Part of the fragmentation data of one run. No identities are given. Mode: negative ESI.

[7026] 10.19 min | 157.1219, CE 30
strong (>30%): 75.0071 113.9247 157.1219
medium (5-30%): 89.0226 93.0525 98.9378
weak (<5%): 92.0487 113.0958 114.9320

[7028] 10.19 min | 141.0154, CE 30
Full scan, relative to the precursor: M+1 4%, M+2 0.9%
strong (>30%): 91.2783 114.5500

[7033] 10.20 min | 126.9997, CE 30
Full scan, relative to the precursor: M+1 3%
strong (>30%): 112.9368 115.1733

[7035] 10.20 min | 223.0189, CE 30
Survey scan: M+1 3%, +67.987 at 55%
strong (>30%): 141.0154
weak (<5%): 99.0048 141.0511

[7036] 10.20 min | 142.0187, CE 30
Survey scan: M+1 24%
strong (>30%): 119.5238

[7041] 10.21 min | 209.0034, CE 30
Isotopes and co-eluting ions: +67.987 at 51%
strong (>30%): 126.9997
medium (5-30%): 141.0153
weak (<5%): 84.9889 102.9548 127.0357 154.9462 166.9820 191.0555 203.1489

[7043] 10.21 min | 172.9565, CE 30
strong (>30%): 154.9458
medium (5-30%): 172.9565
weak (<5%): 76.9683

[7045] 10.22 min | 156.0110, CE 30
strong (>30%): 92.0490 156.0110
weak (<5%): 78.9717 79.9796

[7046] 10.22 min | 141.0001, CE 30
strong (>30%): 77.0542 80.0948 96.0038 96.9208 102.0192 106.1444 108.9530 116.9947 123.1077 123.8953 126.9620 130.1173 134.0565

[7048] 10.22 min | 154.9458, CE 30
strong (>30%): 154.9459
medium (5-30%): 72.9916
weak (<5%): 73.0279 101.8917

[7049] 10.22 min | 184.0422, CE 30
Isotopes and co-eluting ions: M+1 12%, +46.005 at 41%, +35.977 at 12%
strong (>30%): 184.0422
medium (5-30%): 166.0311
weak (<5%): 76.9682 94.9790 148.0199 164.0157 182.0269

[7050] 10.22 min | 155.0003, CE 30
strong (>30%): 72.9915
medium (5-30%): 73.0278

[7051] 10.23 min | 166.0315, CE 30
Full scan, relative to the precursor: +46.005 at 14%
strong (>30%): 82.7517 92.3724 125.3024 139.6721

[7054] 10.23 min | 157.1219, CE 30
strong (>30%): 75.0072 113.9247 157.1220
medium (5-30%): 89.0229 98.9375
weak (<5%): 93.0525 113.0953 114.9329

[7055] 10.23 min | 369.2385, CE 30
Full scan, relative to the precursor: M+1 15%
strong (>30%): 76.0575 113.0289 200.1001 235.9175

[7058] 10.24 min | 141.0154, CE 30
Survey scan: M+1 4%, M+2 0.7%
strong (>30%): 73.9979 78.8731 81.1115 83.9149 85.0502 97.0002 104.0200 105.8721 107.9874 111.9969 126.9178

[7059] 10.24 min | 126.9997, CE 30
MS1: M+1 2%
strong (>30%): 79.6504

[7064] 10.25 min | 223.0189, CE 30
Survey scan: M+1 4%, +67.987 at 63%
strong (>30%): 141.0154
medium (5-30%): 99.0049
weak (<5%): 141.0526

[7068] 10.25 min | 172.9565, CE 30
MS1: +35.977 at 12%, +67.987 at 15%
strong (>30%): 154.9458
medium (5-30%): 172.9565
weak (<5%): 76.9683

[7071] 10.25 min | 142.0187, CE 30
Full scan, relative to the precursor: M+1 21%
strong (>30%): 99.2842 129.1742

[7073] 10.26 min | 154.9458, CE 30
strong (>30%): 154.9459
medium (5-30%): 72.9916
weak (<5%): 73.0278 84.9056

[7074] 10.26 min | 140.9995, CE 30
strong (>30%): 114.2330 125.0100

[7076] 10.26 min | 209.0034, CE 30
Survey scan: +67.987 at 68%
strong (>30%): 126.9998
medium (5-30%): 141.0155
weak (<5%): 76.9687 84.9893 99.0050 127.0361 166.9827 191.0553 203.1434

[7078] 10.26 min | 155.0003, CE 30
strong (>30%): 72.9915
medium (5-30%): 73.0279 102.0186 148.9313

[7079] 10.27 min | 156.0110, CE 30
strong (>30%): 92.0490 156.0110
weak (<5%): 78.9717 79.9795

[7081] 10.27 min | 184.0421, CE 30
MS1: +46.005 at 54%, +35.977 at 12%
strong (>30%): 184.0422
medium (5-30%): 76.9684 166.0314
weak (<5%): 75.9605 94.9788 164.0163 182.0273

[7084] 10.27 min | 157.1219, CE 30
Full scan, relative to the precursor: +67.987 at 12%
strong (>30%): 75.0072 113.9247 157.1220
medium (5-30%): 89.0229 93.0526 98.9376
weak (<5%): 111.1202 113.0955

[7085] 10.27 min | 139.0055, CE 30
strong (>30%): 96.9585 139.0055
medium (5-30%): 81.6093
weak (<5%): 84.9391 115.1653 136.5461

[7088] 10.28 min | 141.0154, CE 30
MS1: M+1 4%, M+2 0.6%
strong (>30%): 70.9718 81.1956 81.3788 83.1542

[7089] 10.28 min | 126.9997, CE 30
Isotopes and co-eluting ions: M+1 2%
strong (>30%): 126.9035

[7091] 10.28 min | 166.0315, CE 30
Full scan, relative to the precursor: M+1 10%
strong (>30%): 72.3896 148.0204

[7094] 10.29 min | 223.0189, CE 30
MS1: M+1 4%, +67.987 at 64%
strong (>30%): 141.0154
medium (5-30%): 99.0048
weak (<5%): 141.0516 176.9492

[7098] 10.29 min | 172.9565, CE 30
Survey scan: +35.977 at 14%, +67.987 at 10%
strong (>30%): 154.9458
medium (5-30%): 172.9565
weak (<5%): 76.9684

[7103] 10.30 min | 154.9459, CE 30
strong (>30%): 154.9459
medium (5-30%): 72.9915
weak (<5%): 73.0278 126.1672

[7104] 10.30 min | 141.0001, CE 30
strong (>30%): 73.2269 86.5150

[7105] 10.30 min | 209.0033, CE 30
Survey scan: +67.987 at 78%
strong (>30%): 126.9998
medium (5-30%): 141.0151
weak (<5%): 76.9685 84.9889 99.0051 117.0111 127.0359 148.9881 151.9752 166.9821 191.0546 204.0198

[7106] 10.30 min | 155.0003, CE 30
strong (>30%): 72.9914
medium (5-30%): 73.0279 76.9687

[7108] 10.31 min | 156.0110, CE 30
strong (>30%): 92.0490 156.0110
weak (<5%): 78.9720 79.9794 88.0023

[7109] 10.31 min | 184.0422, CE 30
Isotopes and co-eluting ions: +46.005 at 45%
strong (>30%): 184.0421
medium (5-30%): 76.9684 166.0317
weak (<5%): 94.9789 129.9397 182.0266

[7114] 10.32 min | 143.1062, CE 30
strong (>30%): 143.1065
medium (5-30%): 92.5213 108.0077

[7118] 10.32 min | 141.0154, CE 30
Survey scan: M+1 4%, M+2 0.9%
strong (>30%): 72.0406 108.1008 109.9856 111.2886

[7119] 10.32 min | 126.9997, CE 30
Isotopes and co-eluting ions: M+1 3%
strong (>30%): 71.4496 114.4382 115.2439

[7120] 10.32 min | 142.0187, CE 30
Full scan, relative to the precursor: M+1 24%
strong (>30%): 72.3472 73.5602 89.2046 101.0862

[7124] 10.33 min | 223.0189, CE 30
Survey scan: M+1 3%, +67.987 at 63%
strong (>30%): 141.0154
weak (<5%): 99.0049 141.0520

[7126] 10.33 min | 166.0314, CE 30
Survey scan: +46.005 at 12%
strong (>30%): 76.9684 90.6522 92.5191 140.1610

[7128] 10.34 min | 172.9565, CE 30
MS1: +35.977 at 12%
strong (>30%): 154.9458
medium (5-30%): 172.9564

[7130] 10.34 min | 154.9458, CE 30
strong (>30%): 154.9459
medium (5-30%): 72.9916
weak (<5%): 73.0278 104.8557

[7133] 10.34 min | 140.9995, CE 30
strong (>30%): 73.3276 84.7524 118.9092

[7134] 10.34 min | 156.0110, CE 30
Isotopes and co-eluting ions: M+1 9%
strong (>30%): 92.0490 156.0110
weak (<5%): 78.9718 79.9795

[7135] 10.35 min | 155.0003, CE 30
strong (>30%): 72.9917
medium (5-30%): 73.0280 94.9785

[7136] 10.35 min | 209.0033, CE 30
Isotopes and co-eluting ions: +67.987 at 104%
strong (>30%): 126.9997
medium (5-30%): 141.0153
weak (<5%): 76.9685 84.9890 127.0363 175.0386 191.0555

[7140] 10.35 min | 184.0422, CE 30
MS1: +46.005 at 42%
strong (>30%): 184.0421
medium (5-30%): 76.9685 166.0317
weak (<5%): 94.9789 140.1412 166.1852 182.0265

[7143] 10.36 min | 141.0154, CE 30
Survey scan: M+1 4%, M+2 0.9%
strong (>30%): 91.1118 133.4379

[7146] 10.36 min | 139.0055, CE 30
strong (>30%): 96.9585 139.0050

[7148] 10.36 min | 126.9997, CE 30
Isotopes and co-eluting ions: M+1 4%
strong (>30%): 80.9238

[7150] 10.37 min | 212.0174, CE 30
strong (>30%): 140.9999 146.0959 148.1116
medium (5-30%): 92.0490 134.0261 136.0423 156.0109

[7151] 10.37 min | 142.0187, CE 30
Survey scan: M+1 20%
strong (>30%): 72.4936 88.2683 90.3435 93.2243

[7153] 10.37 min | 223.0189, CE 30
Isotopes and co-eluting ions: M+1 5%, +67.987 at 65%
strong (>30%): 141.0154
weak (<5%): 99.0047 141.0520

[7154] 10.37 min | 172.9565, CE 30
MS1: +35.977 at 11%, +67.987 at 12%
strong (>30%): 154.9458
medium (5-30%): 172.9565

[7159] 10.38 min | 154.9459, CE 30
strong (>30%): 154.9459
medium (5-30%): 72.9916
weak (<5%): 73.0279 151.9566

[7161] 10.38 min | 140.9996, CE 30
strong (>30%): 83.6537 108.2751 113.3775

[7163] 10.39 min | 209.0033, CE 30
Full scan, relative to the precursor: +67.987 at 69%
strong (>30%): 126.9996
medium (5-30%): 141.0155
weak (<5%): 76.9684 84.9890 102.9556 127.0360 166.9821 172.9563

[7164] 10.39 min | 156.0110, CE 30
strong (>30%): 92.0490 156.0110
weak (<5%): 78.9719 79.9796

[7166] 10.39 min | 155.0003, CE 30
strong (>30%): 72.9915
medium (5-30%): 73.0278 120.0545

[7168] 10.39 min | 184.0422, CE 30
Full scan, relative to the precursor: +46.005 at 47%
strong (>30%): 184.0421
medium (5-30%): 166.0314
weak (<5%): 76.9686 94.9790 101.1195 182.0271

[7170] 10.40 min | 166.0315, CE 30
strong (>30%): 74.0589 87.5006 88.7314 166.0301

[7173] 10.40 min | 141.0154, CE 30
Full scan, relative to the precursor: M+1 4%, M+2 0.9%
strong (>30%): 81.0873 86.0417 103.0318 114.9162 119.0469 121.0938 130.9123 135.1085

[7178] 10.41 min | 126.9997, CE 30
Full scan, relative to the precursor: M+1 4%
strong (>30%): 103.1116

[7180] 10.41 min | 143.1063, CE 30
strong (>30%): 143.1062
medium (5-30%): 72.2852 73.0366 102.5818

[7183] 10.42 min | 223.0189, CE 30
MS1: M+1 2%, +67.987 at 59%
strong (>30%): 141.0154
weak (<5%): 99.0050 141.0520

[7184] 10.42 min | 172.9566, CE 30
strong (>30%): 154.9458
medium (5-30%): 172.9565
weak (<5%): 76.9684

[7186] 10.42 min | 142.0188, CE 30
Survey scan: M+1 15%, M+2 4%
strong (>30%): 95.7085 106.0931

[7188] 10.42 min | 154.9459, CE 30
strong (>30%): 154.9459
medium (5-30%): 72.9916 73.0278

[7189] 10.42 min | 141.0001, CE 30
strong (>30%): 70.0789 71.9936 78.9238 80.8806 82.9934 85.8904 94.0806 107.0536 112.8848 113.0021 115.1129 116.0210 119.1582 120.1409

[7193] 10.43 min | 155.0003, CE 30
strong (>30%): 72.9916
medium (5-30%): 73.0279

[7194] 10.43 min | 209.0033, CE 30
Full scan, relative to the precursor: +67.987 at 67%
strong (>30%): 126.9998
medium (5-30%): 141.0154
weak (<5%): 76.9685 84.9892 127.0362 152.8661 187.0538 191.0540

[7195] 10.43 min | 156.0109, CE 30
strong (>30%): 92.0490 156.0110
weak (<5%): 78.9718 79.9795 88.0026

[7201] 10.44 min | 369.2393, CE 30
strong (>30%): 105.0321 114.1383 141.0934 304.2104

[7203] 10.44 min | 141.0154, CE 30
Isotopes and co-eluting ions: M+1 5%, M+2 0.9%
strong (>30%): 70.8904 92.5488 125.7413

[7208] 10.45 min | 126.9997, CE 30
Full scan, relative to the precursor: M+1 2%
strong (>30%): 79.3832 85.9508 88.3080

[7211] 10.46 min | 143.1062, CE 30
strong (>30%): 143.1061
medium (5-30%): 73.0612 83.4372 93.4725

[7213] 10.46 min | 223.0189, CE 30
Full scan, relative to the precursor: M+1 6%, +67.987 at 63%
strong (>30%): 141.0153
weak (<5%): 99.0048 141.0522

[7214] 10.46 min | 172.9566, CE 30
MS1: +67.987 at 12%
strong (>30%): 154.9459
medium (5-30%): 172.9565

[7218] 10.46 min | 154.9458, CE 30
strong (>30%): 154.9459
medium (5-30%): 72.9916
weak (<5%): 73.0278 82.0448 90.9693 136.9355

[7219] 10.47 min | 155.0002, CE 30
strong (>30%): 72.9916
medium (5-30%): 73.0281 94.9791 112.1345

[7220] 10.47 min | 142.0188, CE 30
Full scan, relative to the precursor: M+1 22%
strong (>30%): 73.8676

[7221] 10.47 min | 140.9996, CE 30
strong (>30%): 90.6798

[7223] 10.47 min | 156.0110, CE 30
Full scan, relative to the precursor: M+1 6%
strong (>30%): 92.0490 156.0110
weak (<5%): 78.9717 79.9795

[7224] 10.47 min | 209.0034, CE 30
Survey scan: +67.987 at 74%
strong (>30%): 126.9997
medium (5-30%): 141.0154
weak (<5%): 76.9683 84.9893 99.0047 127.0354 166.9823 191.0542

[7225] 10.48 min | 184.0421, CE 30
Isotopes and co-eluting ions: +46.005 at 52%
strong (>30%): 184.0422
medium (5-30%): 76.9685 166.0318
weak (<5%): 78.9843 93.9515 94.9790 109.9561 148.0773 166.0862 182.0264

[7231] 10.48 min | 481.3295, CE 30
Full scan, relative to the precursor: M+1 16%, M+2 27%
strong (>30%): 127.0005 141.0379 203.1503 391.2342 402.7242

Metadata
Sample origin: Homo sapiens
Instrument: Thermo Q Exactive Plus Orbitrap
Material: jejunum lumen supernatant
Method: CSH, negative mode
Time: time point 5
Sample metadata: factor: Time point 5
Dataset: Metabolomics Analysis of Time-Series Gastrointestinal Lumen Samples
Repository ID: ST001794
